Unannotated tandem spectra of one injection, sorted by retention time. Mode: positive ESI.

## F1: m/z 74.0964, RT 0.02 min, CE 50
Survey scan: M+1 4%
ions = [(46.0651,0.12),(74.0964,1.00)]

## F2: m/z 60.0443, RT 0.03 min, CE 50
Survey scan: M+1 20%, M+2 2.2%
ions = [(43.0178,0.28),(60.0443,1.00)]

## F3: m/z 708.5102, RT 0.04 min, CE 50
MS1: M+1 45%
ions = [(118.9941,1.00),(122.3283,0.97),(182.4491,0.96)]

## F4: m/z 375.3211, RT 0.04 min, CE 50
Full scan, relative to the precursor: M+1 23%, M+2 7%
ions = [(54.8032,0.94),(92.1049,0.88),(103.7701,1.00),(157.9242,0.90),(347.8882,0.97)]

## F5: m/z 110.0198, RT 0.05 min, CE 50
ions = [(42.0338,0.38),(68.9939,0.05),(72.9373,0.03),(77.9987,0.84),(87.0039,1.00),(90.0083,0.05),(99.0133,0.04),(110.0199,0.34)]

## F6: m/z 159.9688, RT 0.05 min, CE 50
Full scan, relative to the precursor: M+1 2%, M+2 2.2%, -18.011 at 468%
ions = [(64.8456,0.84),(99.0993,1.00)]

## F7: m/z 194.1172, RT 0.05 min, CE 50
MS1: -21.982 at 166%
ions = [(51.0203,0.30),(52.0240,0.33),(58.0648,0.29),(71.0389,0.30),(123.0849,0.29),(135.0446,1.00),(190.1160,0.26),(194.1182,0.44)]

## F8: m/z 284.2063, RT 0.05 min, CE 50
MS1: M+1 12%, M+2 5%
ions = [(71.0652,0.73),(75.7537,0.96),(86.4616,0.90),(87.3347,0.87),(95.7296,1.00),(135.6908,0.88),(269.1919,0.91)]

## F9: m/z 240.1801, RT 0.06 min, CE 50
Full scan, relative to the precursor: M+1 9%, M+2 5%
ions = [(50.3697,0.87),(55.1001,1.00),(65.6153,0.96),(80.5799,0.88),(136.7437,0.81)]

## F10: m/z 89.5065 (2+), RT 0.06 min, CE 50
ions = [(41.1441,0.46),(44.0495,1.00),(52.2906,0.41),(56.2059,0.43),(58.9925,0.43),(60.2130,0.43),(72.0805,0.74),(145.4484,0.44)]

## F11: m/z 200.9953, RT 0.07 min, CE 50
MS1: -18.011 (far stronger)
ions = [(46.5575,1.00),(115.9788,0.81),(133.2646,0.88),(171.0578,0.97),(173.5994,0.83)]

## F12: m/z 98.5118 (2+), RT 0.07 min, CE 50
ions = [(49.1190,0.87),(55.5131,1.00),(57.7849,0.85),(61.9133,0.81),(62.6325,0.85),(67.3183,0.85)]

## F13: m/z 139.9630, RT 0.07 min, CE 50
ions = [(41.6012,0.88),(46.5761,0.92),(63.3573,1.00)]

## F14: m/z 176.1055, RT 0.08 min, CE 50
ions = [(45.3113,0.92),(48.8016,1.00),(56.1210,0.98),(64.2326,0.92)]

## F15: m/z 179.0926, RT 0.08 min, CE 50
ions = [(41.7903,0.91),(47.9113,0.90),(50.7092,0.96),(53.5598,0.92),(55.0078,0.98),(79.6757,1.00)]

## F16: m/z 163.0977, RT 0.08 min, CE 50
ions = [(45.3045,0.95),(48.1981,0.92),(51.0358,0.94),(55.5261,0.90),(101.9214,0.96),(143.3400,1.00),(148.4766,0.83)]

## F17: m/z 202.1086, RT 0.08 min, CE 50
ions = [(73.4445,0.86),(84.7596,0.95),(86.1485,1.00),(99.3566,0.83),(106.4331,0.90),(113.1599,0.88),(167.5077,0.91)]

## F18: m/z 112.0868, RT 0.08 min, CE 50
ions = [(43.5235,1.00),(70.1431,0.78)]

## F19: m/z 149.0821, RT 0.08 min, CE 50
ions = [(42.1358,0.98),(61.3459,0.93),(62.5457,0.87),(69.7067,1.00),(70.2291,0.89)]

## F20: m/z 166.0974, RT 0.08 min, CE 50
ions = [(43.1168,1.00),(68.0938,0.97),(74.6002,0.85)]

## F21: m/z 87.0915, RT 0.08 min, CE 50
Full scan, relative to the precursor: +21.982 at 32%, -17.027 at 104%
ions = [(44.0366,0.90),(87.0921,1.00)]

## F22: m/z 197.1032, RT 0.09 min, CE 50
ions = [(56.9165,1.00),(57.1233,0.91),(65.0934,0.97),(82.4975,0.98)]

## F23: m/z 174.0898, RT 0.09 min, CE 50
ions = [(58.8942,0.94),(84.9224,1.00),(89.7968,0.89)]

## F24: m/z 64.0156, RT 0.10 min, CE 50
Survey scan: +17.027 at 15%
ions = [(60.8814,1.00)]

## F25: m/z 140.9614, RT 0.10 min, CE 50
ions = [(45.0006,1.00),(45.0094,0.91),(45.6993,0.89),(46.2758,0.91),(67.8425,0.91),(112.7279,0.93)]

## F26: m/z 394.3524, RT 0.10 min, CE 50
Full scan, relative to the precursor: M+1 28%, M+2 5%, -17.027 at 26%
ions = [(79.0093,0.30),(115.9291,0.28),(120.9787,0.31),(323.2562,1.00),(394.3485,0.36)]

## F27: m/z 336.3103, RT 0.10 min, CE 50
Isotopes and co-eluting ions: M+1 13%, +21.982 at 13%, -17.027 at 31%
ions = [(52.4600,0.87),(104.1432,0.93),(298.1908,1.00)]

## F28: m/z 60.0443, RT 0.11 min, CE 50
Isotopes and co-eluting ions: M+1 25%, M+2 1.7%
ions = [(42.0337,0.01),(43.0177,0.36),(60.0443,1.00)]

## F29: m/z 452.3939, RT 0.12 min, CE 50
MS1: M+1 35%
ions = [(89.0601,1.00),(94.9628,0.69),(116.2839,0.73),(133.9889,0.87),(144.5704,0.76)]

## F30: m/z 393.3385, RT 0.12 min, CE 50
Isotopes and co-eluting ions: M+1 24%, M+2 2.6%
ions = [(124.9199,0.09),(238.2669,0.07),(250.1579,0.14),(251.1669,0.22),(322.2519,1.00)]

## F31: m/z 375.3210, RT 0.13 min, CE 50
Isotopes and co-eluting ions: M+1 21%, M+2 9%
ions = [(55.0263,0.95),(92.9436,0.94),(137.9882,0.90),(143.8854,0.92),(210.9958,0.96),(212.8990,0.97),(360.1108,1.00)]

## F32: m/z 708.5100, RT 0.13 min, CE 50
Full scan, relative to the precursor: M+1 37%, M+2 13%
ions = [(327.0789,0.73),(383.1417,0.68),(439.2009,0.58),(495.2622,1.00),(551.3256,0.66),(552.0811,0.15),(561.8080,0.12),(607.3913,0.54)]

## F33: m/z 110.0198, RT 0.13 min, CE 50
ions = [(42.0339,0.60),(77.9986,0.44),(87.0040,1.00),(110.0197,0.64)]

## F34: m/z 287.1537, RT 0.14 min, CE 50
ions = [(67.9356,0.24),(81.0698,0.24),(97.0050,0.33),(116.1304,0.20),(158.8522,0.25),(177.0676,0.68),(180.0803,1.00),(181.0897,0.23),(221.8941,0.21),(257.8896,0.19),(272.2464,0.21),(276.2731,0.20)]

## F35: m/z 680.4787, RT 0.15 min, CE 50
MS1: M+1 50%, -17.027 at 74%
ions = [(155.4956,1.00),(201.3889,0.86)]

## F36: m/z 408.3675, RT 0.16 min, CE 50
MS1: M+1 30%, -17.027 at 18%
ions = [(109.0740,1.00),(241.0835,0.91),(277.7431,0.95),(327.2982,0.91)]

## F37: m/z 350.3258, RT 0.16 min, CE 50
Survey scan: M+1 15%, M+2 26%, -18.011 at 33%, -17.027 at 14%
ions = [(51.7753,0.85),(53.6936,0.99),(53.7530,0.90),(56.7895,0.83),(312.4830,1.00),(321.2503,0.90)]

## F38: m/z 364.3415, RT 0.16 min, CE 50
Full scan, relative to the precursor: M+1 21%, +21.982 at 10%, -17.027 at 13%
ions = [(53.9714,0.86),(89.0600,0.88),(95.9133,0.85),(171.0551,1.00)]

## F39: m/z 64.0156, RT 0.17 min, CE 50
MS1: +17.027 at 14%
ions = [(41.0371,1.00),(41.3430,0.97),(41.5707,0.99),(46.0453,1.00)]

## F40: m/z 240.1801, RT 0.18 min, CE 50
ions = [(59.2763,1.00),(66.7943,0.95),(118.0106,0.99)]

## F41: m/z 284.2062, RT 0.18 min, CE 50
ions = [(65.9033,0.93),(66.8946,0.96),(66.9306,1.00),(245.1939,0.95)]

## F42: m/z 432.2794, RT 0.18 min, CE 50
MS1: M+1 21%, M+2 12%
ions = [(184.1949,0.89),(223.8684,0.93),(238.8141,0.92),(331.3479,1.00)]

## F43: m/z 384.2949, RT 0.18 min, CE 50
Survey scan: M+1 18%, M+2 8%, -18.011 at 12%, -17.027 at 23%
ions = [(56.8250,0.53),(59.0493,1.00),(60.5398,0.53),(71.4999,0.54),(118.9023,0.68),(213.6705,0.58),(248.6771,0.63),(342.9970,0.54)]

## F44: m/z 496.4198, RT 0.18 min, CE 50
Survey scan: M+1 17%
ions = [(59.9348,0.81),(60.3648,0.84),(95.2905,1.00),(183.9007,0.90)]

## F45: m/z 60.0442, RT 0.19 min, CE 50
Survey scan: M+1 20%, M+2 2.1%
ions = [(42.0337,0.01),(43.0178,0.35),(60.0443,1.00)]

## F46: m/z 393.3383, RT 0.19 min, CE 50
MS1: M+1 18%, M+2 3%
ions = [(75.8261,0.39),(103.7261,0.35),(104.2546,0.34),(180.1139,0.38),(252.5903,0.47),(323.2566,1.00)]

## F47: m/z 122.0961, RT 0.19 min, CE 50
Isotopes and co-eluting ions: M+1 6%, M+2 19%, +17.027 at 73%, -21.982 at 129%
ions = [(106.4764,0.07),(122.0963,1.00)]

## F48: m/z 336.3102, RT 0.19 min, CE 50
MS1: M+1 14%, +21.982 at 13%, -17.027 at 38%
ions = [(69.4733,1.00),(129.3766,0.78),(133.9821,0.77),(155.8016,0.79),(160.0905,0.73)]

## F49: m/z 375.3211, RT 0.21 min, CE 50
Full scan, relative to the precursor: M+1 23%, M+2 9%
ions = [(51.7226,1.00),(52.3739,0.95),(76.6762,0.99),(127.5657,0.85),(139.1232,0.94),(141.7813,0.90),(153.3644,0.98),(221.1594,0.85),(363.1743,0.85)]

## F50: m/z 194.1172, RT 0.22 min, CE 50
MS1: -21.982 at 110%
ions = [(58.0653,0.23),(107.0496,0.28),(135.0434,1.00),(138.8991,0.20),(194.1181,0.97)]

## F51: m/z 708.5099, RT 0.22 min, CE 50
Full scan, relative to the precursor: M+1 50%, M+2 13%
ions = [(200.2032,0.14),(221.2057,0.15),(327.0784,0.63),(383.1399,0.41),(439.2054,0.71),(495.2632,1.00),(551.3284,0.61),(607.3911,0.37)]

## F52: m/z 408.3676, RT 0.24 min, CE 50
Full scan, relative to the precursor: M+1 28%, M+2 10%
ions = [(51.0361,0.74),(124.9099,0.77),(133.0540,0.89),(215.7916,1.00),(385.2772,0.83)]

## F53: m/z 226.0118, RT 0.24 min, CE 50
ions = [(149.4724,0.82),(173.5354,1.00)]

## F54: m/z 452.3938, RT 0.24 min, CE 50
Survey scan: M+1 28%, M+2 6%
ions = [(55.6654,0.95),(60.1319,1.00),(61.5084,0.96),(62.8000,0.99),(89.0597,0.98),(214.1224,0.95)]

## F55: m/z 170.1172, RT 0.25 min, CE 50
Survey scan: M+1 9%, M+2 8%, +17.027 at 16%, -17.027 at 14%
ions = [(72.6227,1.00)]

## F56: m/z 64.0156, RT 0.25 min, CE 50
ions = [(41.0867,0.93),(44.8991,1.00),(58.2092,0.98)]

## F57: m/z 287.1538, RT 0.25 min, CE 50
ions = [(97.0049,0.42),(99.0804,0.19),(122.0856,0.20),(122.1485,0.18),(150.0140,0.17),(150.0327,0.17),(177.0676,0.65),(180.0807,1.00),(224.8338,0.18)]

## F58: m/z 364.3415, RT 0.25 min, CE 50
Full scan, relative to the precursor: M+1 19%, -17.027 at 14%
ions = [(107.0209,0.82),(228.2621,0.80),(320.9550,0.87),(342.6623,1.00)]

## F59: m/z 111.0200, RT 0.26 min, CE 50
ions = [(70.0651,1.00),(83.0109,0.13),(89.9788,0.11)]

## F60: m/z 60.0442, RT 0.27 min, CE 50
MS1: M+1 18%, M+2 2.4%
ions = [(42.0337,0.01),(43.0178,0.37),(60.0443,1.00)]

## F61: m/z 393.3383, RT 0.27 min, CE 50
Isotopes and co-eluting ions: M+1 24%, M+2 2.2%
ions = [(115.0913,0.10),(137.0211,0.12),(250.1603,0.21),(251.1665,0.21),(322.2526,1.00)]

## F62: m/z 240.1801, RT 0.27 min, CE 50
ions = [(62.1526,0.89),(89.0592,0.90),(113.4302,1.00),(206.1550,0.92)]

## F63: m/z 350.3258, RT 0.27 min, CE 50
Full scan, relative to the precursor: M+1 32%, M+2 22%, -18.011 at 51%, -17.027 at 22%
ions = [(53.0769,0.78),(56.8891,0.78),(58.0787,0.87),(64.0864,1.00),(64.8951,0.78),(76.9911,0.83),(81.0044,0.81),(118.9212,0.83),(126.9436,0.83),(144.0626,0.80),(158.8377,0.88),(160.0408,0.81),(162.0481,0.78),(178.9184,0.78),(194.1701,0.98),(233.2473,0.80),(246.7940,0.97),(274.9242,0.92),(307.0088,0.90),(316.9518,0.92),(317.7743,0.78),(328.2623,0.88)]

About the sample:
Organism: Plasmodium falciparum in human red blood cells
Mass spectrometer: Thermo Orbitrap Exploris 240
Health: infected
Material: red blood cells
Treatment: vehicle (DMSO)
Time: 12 h
Strain: PfD7-GFP
Sample: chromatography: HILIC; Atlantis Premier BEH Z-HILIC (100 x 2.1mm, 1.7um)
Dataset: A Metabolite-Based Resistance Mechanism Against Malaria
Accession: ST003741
